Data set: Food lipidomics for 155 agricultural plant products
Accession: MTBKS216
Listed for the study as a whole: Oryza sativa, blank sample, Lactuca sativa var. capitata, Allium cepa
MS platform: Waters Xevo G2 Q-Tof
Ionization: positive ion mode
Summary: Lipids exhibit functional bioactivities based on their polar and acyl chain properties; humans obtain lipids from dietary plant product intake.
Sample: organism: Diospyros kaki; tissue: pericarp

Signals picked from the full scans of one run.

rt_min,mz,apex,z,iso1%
12.02,155.115,4.0e2,-,-
12.03,114.092,3.8e2,-,-
12.04,183.147,5.4e2,-,-
12.05,118.085,3.7e2,-,-
12.06,301.217,4.9e2,-,-
12.06,1016.848,8.1e2,-,-
12.06,990.832,3.4e2,-,-
12.06,1015.844,3.4e2,-,-
12.07,183.154,4.3e2,-,-
12.08,279.163,3.6e2,-,-
12.09,789.658,5.7e2,-,-
12.10,1016.862,7.2e2,-,-
12.10,147.922,4.3e2,-,-
12.10,301.212,3.4e2,-,-
12.11,427.365,4.2e2,-,-
12.11,279.156,3.7e2,-,-
12.12,129.104,4.3e2,-,-
12.12,392.292,4.7e2,-,-
12.13,1043.906,4.6e2,-,-
12.14,427.378,4.9e2,1,28
12.15,155.114,5.7e2,-,-
12.15,1016.846,5.6e2,-,-
12.15,171.147,5.4e2,-,-
12.15,1018.862,4.3e2,-,-
12.16,183.146,4.6e2,-,-
12.16,1043.882,4.1e2,-,-
12.16,167.034,3.6e2,-,-
12.16,762.621,3.5e2,-,-
12.17,114.089,8.8e2,-,-
12.17,301.211,3.3e2,-,-
12.18,149.023,6.9e2,-,-
12.18,151.120,3.2e2,-,-
12.19,1205.049,7.0e2,-,-
12.19,207.157,5.0e2,-,-
12.19,147.930,1.0e3,-,-
12.20,1016.858,5.3e2,-,-
12.20,436.341,3.4e2,-,-
12.21,125.110,6.4e2,-,-
12.21,183.152,4.9e2,-,-
12.21,151.125,4.6e2,-,-
